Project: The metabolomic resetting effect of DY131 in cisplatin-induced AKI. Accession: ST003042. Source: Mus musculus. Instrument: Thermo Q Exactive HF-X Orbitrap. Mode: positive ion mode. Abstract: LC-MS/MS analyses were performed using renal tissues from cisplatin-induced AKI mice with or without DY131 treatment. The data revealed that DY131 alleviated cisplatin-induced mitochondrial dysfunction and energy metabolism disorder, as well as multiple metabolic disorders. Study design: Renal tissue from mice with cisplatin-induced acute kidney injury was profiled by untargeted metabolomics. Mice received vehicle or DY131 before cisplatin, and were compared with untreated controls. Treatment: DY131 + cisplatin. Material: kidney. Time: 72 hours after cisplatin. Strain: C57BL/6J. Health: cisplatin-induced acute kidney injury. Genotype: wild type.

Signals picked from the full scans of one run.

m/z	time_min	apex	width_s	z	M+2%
231.1	4.63	2.1e5	7	-	-
811.8	4.63	1.6e5	5	-	-
680.4	4.63	4.4e4	13	-	-
228.2	4.63	1.8e4	6	-	-
224.1	4.65	1.2e5	8	-	-
191.1	4.65	5.6e4	4	-	-
688.4	4.65	3.0e4	10	-	-
792.6	4.66	2.3e5	4	-	-
806.6	4.66	2.3e5	4	-	-
759.5	4.66	8.2e4	3	-	-
496.3	4.66	7.9e4	4	-	-
680.8	4.66	3.8e4	9	-	-
528.3	4.66	3.6e4	5	-	-
1011.6	4.66	3.2e4	11	-	-
293.1	4.66	2.4e4	4	-	-
572.0	4.66	2.0e4	8	-	-
256.1	4.68	1.3e5	5	1	-
77.0	4.68	1.1e5	5	-	-
710.1	4.68	8.3e4	7	-	-
695.4	4.68	6.9e4	6	-	-
695.1	4.68	6.2e4	9	-	-
314.1	4.68	4.6e4	7	-	-
782.5	4.70	4.0e5	12	-	-
724.4	4.70	2.0e5	5	-	-
724.8	4.70	1.4e5	6	-	-
709.8	4.70	9.3e4	7	-	-
725.1	4.70	9.1e4	6	-	-
635.1	4.70	6.5e4	11	-	-
358.1	4.70	5.7e4	5	-	-
148.1	4.70	5.1e4	14	-	-
623.3	4.70	4.3e4	7	-	-
645.4	4.70	3.3e4	6	-	-
767.8	4.71	3.0e5	13	-	-
753.8	4.71	2.4e5	6	-	-
739.1	4.71	1.6e5	7	-	-
739.5	4.71	1.5e5	7	-	-
283.1	4.71	8.3e4	3	-	-
359.1	4.71	5.6e4	4	-	-
767.1	4.73	3.9e5	16	1	-
797.1	4.73	3.8e5	10	-	-
